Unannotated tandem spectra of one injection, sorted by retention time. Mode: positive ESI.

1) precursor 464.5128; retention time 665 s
strong (>30%): 428.230 446.234
medium (5-30%): 240.125 400.273 429.204 447.253
weak (<5%): 410.306 418.309

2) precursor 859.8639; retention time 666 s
strong (>30%): 397.158 455.135 469.156
medium (5-30%): 283.080 297.109 355.125 383.158 398.179 413.174 425.160 428.164 456.161 457.178 470.206 499.133 759.290 760.251 841.310 842.357
weak (<5%): 298.116 341.132 356.095 427.178 485.165 527.134 641.218 741.181 761.263

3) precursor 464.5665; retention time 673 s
strong (>30%): 428.248 446.240 447.219
medium (5-30%): 429.241
weak (<5%): 410.238

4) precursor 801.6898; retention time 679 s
strong (>30%): 283.073 297.127 355.115 383.106 397.139 411.148 425.185 455.130 469.153 783.259 784.306
medium (5-30%): 255.139 311.111 312.163 369.142 384.154 398.259 401.210 412.166 426.194 439.090 441.117 456.195 470.271 483.167 497.163 509.094 527.076 541.115 569.231 601.141 641.244 687.181 701.322 781.518 785.256

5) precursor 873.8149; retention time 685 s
strong (>30%): 397.165 411.177 455.132 469.168 773.292
medium (5-30%): 283.065 297.124 298.098 355.141 369.161 398.215 412.141 413.169 425.076 427.179 456.151 457.235 470.129 483.161 513.185 755.332 759.250 774.324 855.353 856.360
weak (<5%): 428.220 439.195 441.246 442.235 471.164 499.187 500.220 541.178 599.186 713.307 775.247

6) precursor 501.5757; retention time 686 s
strong (>30%): 389.179 461.080 468.148 482.304 483.267 484.124 484.409 485.273
medium (5-30%): 166.093 187.120 235.167 244.162 257.014 263.036 291.116 335.151 367.165 373.116 375.082 385.709 391.148 393.202 396.063 403.232 429.213 438.263 441.125 442.146 443.314 449.348 452.101 456.925 459.178 466.270 484.725 486.251

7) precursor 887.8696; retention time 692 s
strong (>30%): 383.120 455.164 456.150
medium (5-30%): 283.102 384.165 527.147 869.349 870.302
weak (<5%): 425.140 452.179 457.169 469.130 485.158 528.156 627.192 727.279 871.378

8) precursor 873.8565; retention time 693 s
strong (>30%): 367.121 439.197 509.112 510.116 511.130 512.141 853.360 871.319
medium (5-30%): 267.058 268.178 368.214 384.207 409.202 411.139 440.175 469.169 470.143 513.155 583.272 598.147 609.203 610.117 611.203 612.157 709.303 711.241 712.258 811.292 854.359 855.352
weak (<5%): 311.116 397.398 426.261 449.057 493.147 835.402

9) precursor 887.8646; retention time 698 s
strong (>30%): 383.139 455.127
medium (5-30%): 283.096 384.138 425.170 456.107 527.124 869.275 870.298
weak (<5%): 485.159 627.178 727.250

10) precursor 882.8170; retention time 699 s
strong (>30%): 469.120
medium (5-30%): 327.034 342.925 427.136 470.182 487.109 547.070 646.012 687.238 746.756 747.092 829.354 846.969
weak (<5%): 242.956 377.124 447.067 469.700 546.488 547.650 646.411 647.010 746.022 746.377

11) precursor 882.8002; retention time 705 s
strong (>30%): 469.131
medium (5-30%): 243.032 271.075 342.828 343.051 357.002 369.139 427.205 429.050 483.137 487.085 497.147 546.857 547.188 567.149 586.178 632.276 632.498 645.313 646.754 701.331 708.332 742.185 801.335 818.354 823.509 828.529 829.282 836.179 839.555 847.452 861.710 862.421 863.450 864.478 865.618

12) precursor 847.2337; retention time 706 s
strong (>30%): 243.010 469.132 483.106 497.215 546.419 546.758 547.064 633.096 646.720 747.128 829.256
medium (5-30%): 242.144 256.918 327.142 341.126 342.108 342.878 427.051 455.131 468.744 487.058 504.409 532.247 614.983 632.581 645.899 646.278 646.968 732.794 746.542 746.768 826.325 827.435 828.449 828.834 829.443

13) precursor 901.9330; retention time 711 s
strong (>30%): 397.136 455.160 469.148
medium (5-30%): 283.100 383.123 398.202 425.083 456.101 470.165 541.185 641.162 883.367 884.367
weak (<5%): 284.081 297.074 384.121 471.149 485.123 527.091 741.318

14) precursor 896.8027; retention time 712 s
strong (>30%): 469.156 483.130
medium (5-30%): 256.781 257.057 327.039 343.015 346.923 355.854 356.896 427.182 441.148 468.727 470.122 484.067 487.034 547.125 560.680 661.157 701.266 761.016 843.324 844.271
weak (<5%): 342.160 356.185 357.743 387.129 401.145 482.524 501.140 543.150 546.872 561.104 659.549 760.626 801.292 861.335

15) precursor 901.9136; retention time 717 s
strong (>30%): 397.148 455.151
medium (5-30%): 283.060 297.109 383.105 398.122 425.198 456.123 469.138 470.185 527.138 541.163 883.340 884.295
weak (<5%): 384.130 499.084 641.199

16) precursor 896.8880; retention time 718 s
strong (>30%): 469.066
medium (5-30%): 257.002 342.892 470.093 482.741 483.051 483.319 486.459 487.107 687.325 761.007 843.108 843.357
weak (<5%): 269.024 355.935 356.869 358.054 441.113 482.193 482.423 484.201 501.110 505.084 529.284 546.766 548.181 560.567 601.144 629.394 644.148 646.567 702.241 844.220 878.387

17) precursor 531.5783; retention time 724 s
strong (>30%): 349.104 487.332 511.417 512.256 512.466
medium (5-30%): 171.116 221.742 273.079 295.148 305.053 322.147 323.146 331.178 346.993 353.085 369.147 397.178 400.054 417.084 423.276 440.321 469.116 488.312 488.493 489.365 496.456 508.741 509.263 511.876 512.965 513.263 515.305 516.238 516.814 522.022 526.460

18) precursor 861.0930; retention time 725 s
strong (>30%): 469.059 483.147 547.024 843.261
medium (5-30%): 242.729 243.066 256.918 327.086 342.318 343.007 355.949 356.888 402.953 446.224 469.185 486.767 487.036 497.137 500.851 529.128 546.731 560.493 561.062 645.707 647.263 660.428 660.880 701.150 747.026 760.397 760.698 760.986 761.167 787.205 788.202 789.234

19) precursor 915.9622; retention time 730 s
strong (>30%): 297.076 397.159 411.178 455.145 469.145 470.166 897.354
medium (5-30%): 283.080 398.192 412.190 439.157 456.139 466.120 483.174 484.162 499.141 541.135 555.126 641.169 755.263 898.337 899.397
weak (<5%): 298.058 383.189 384.114 425.126 471.117 513.136 655.167 756.325

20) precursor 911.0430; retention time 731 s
strong (>30%): 469.150 483.120
medium (5-30%): 256.887 356.365 356.686 427.124 441.177 470.210 482.549 483.763 484.123 496.926 497.205 501.078 560.509 561.035 660.512 691.723 774.716 815.282 857.338 858.284
weak (<5%): 326.809 356.000 370.146 371.010 387.147 401.075 487.140 543.108 575.096 576.076 642.870 661.210 715.115 775.048

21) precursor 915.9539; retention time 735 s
strong (>30%): 397.149 411.167 455.159 469.169 470.165
medium (5-30%): 297.083 311.133 398.150 412.185 439.105 456.173 499.186 541.148 641.194 897.353 898.360
weak (<5%): 298.094 383.101 466.167 471.154 483.258 513.096 527.182 542.149 555.252 655.254

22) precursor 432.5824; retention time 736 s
strong (>30%): 362.130 414.270 415.277
medium (5-30%): 172.030 200.040 241.094 320.197 324.209 332.147 344.151 363.193 416.221
weak (<5%): 310.083

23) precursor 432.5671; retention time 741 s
strong (>30%): 414.265
medium (5-30%): 200.061 217.171 241.195 324.180 332.191 344.184 362.179 363.174 415.190 416.219
weak (<5%): 172.065 310.167 333.258

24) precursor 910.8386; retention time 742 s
strong (>30%): 356.250 360.179 370.742 383.079 469.116 482.979 483.181 497.144 561.075 857.199 857.419
medium (5-30%): 257.054 330.053 341.001 399.932 441.066 455.334 468.397 486.969 500.198 560.739 562.054 615.459 643.185 660.470 661.063 674.311 701.241 760.312 777.334 858.095 864.526 873.436 890.342 891.465 908.616

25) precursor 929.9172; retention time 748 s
strong (>30%): 411.167 469.172 483.160
medium (5-30%): 297.105 311.117 397.172 412.166 425.238 455.195 470.157 484.140 555.201 655.196 911.409 912.411
weak (<5%): 298.093 398.175 439.182 456.088 471.179 513.241 541.110 769.362 913.341

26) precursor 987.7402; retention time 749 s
strong (>30%): 483.126 555.188
medium (5-30%): 383.083 411.110 427.201 469.214 470.052 484.026 497.203 527.126 541.201 556.175 806.807 818.443 871.352 873.335 878.700 878.935 879.246 887.303 888.542 888.921 889.248 915.341 929.357 969.351 970.344
weak (<5%): 415.099 447.055 501.155 525.192 560.930 805.166 878.317 948.990 950.925

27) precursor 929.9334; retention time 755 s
strong (>30%): 411.165 469.166
medium (5-30%): 297.082 311.130 397.184 412.147 455.156 470.141 483.170 484.176 541.175 555.179 911.358 912.378
weak (<5%): 425.206 439.126 471.190 513.184 641.218 655.206 755.336

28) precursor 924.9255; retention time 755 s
strong (>30%): 483.132 497.179 871.411
medium (5-30%): 257.076 271.051 341.034 355.952 356.317 356.988 370.892 441.196 460.977 465.429 496.306 516.116 543.229 557.091 560.977 575.094 675.220 688.808 775.220 829.305 871.081 887.808 889.587
weak (<5%): 401.130 469.076 496.694 546.984 575.500 615.167 715.273 774.248 774.865 913.272

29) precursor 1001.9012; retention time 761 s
strong (>30%): 555.190 569.187
medium (5-30%): 383.160 397.164 541.218 556.152 570.198 887.346 983.415 984.439
weak (<5%): 398.141 483.235 497.156 525.161 557.188 627.164

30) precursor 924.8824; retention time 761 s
strong (>30%): 483.122 497.118
medium (5-30%): 270.929 341.089 357.028 370.430 440.397 441.174 469.062 482.870 484.162 515.166 557.190 571.210 573.878 574.333 574.755 639.366 640.536 642.502 674.600 688.672 715.278 725.305 775.204 783.928 816.397 870.761 871.116 871.399 878.546 881.147 886.519 889.532 904.507 905.422

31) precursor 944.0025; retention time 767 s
strong (>30%): 411.171 425.212 469.154 483.185 925.398
medium (5-30%): 297.095 311.088 397.183 412.165 426.192 453.177 470.187 471.238 484.157 497.146 498.191 555.237 569.155 655.227 669.256 926.421 927.393
weak (<5%): 312.068 439.157 485.209 513.217 527.215 541.164 556.242 769.321 783.360

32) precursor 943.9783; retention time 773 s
strong (>30%): 411.156 469.186 483.176
medium (5-30%): 297.049 311.114 397.152 412.159 425.221 453.169 470.127 484.162 497.180 555.169 925.431 926.381
weak (<5%): 426.122 485.160 569.223 655.209 769.272 927.388

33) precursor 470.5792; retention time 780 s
strong (>30%): 301.194 327.104 378.105 426.235 427.204
medium (5-30%): 191.072 212.959 235.068 242.858 248.178 269.084 292.053 302.053 303.209 327.970 329.139 337.127 346.073 355.074 361.053 379.099 379.367 392.272 396.325 409.272 415.053 428.202 428.499 438.053 446.709 449.443 451.240 452.161 453.215 454.327 466.782

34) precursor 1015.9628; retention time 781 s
strong (>30%): 555.181 569.215 901.373 902.372
medium (5-30%): 397.158 556.210 570.178 583.200 899.396 903.376 997.509
weak (<5%): 383.076 411.223 497.218 541.171 571.154 883.404 900.477 998.419 999.405

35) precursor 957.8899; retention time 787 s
strong (>30%): 311.088 411.159 425.201 483.173 497.192 939.401
medium (5-30%): 312.146 426.180 453.090 467.193 484.188 498.173 527.188 555.149 569.194 669.257 783.294 940.375
weak (<5%): 412.182 495.196 670.228 784.297 941.354

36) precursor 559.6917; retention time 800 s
strong (>30%): 321.209 348.303 407.147 481.272 489.303 501.366 507.447 515.469 516.410 526.116 532.522 533.595 540.241
medium (5-30%): 207.113 238.959 245.146 265.163 265.960 275.085 279.114 290.864 315.084 331.022 331.282 335.084 342.146 377.147 472.992 479.553 497.365 503.208 520.271 534.929 541.210 542.303 558.178

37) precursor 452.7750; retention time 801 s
strong (>30%): 312.333 433.289
medium (5-30%): 172.154 310.328 313.346 391.302 406.298 434.269
weak (<5%): 184.156 325.091 407.274 413.318 435.352

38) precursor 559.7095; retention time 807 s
strong (>30%): 232.059 339.153 439.233 439.652 540.505 541.240 542.045 542.549 543.381 549.187 551.122 551.368
medium (5-30%): 165.959 177.115 179.053 227.262 229.084 300.116 321.233 338.178 353.176 375.269 389.252 403.241 415.371 427.226 432.030 436.212 459.283 495.491 512.362 525.417 527.304 533.741 536.708 540.210

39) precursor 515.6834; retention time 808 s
strong (>30%): 189.079 317.190 349.207
medium (5-30%): 188.084 207.032 219.946 221.088 229.272 248.030 255.022 305.163 311.210 318.166 329.242 350.217 351.147 363.334 395.222 396.276 403.210 413.147 432.241 454.084 455.349 457.358 471.327 472.363 476.741 479.366 488.281 495.969 496.336 497.268 498.210 504.334 505.149

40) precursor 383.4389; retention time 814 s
strong (>30%): 283.059 341.139
medium (5-30%): 167.022 221.084 247.102 265.202 306.223 308.114 336.058 337.090 339.178 340.223 342.102 360.232 360.401 361.211 362.184 362.401 363.144 365.176 365.953 366.374
weak (<5%): 125.025 171.116 176.053 189.210 254.158 269.147 284.061 326.241 346.288 359.320 362.777 363.358 370.842 372.373

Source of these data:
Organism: Fungi
Mass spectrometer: amaZon X
Study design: Crude extracts of many fungal strains isolated from plant root endosphere were profiled by UPLC-ESI-MS/MS for chemotaxonomy. Each run is a different strain in pure culture.
Preparation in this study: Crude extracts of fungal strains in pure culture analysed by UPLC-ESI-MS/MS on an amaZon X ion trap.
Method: UPLC-ESI-MS/MS, amaZon X
Material: crude extract of pure fungal culture
Setting: root endosphere isolate
Study: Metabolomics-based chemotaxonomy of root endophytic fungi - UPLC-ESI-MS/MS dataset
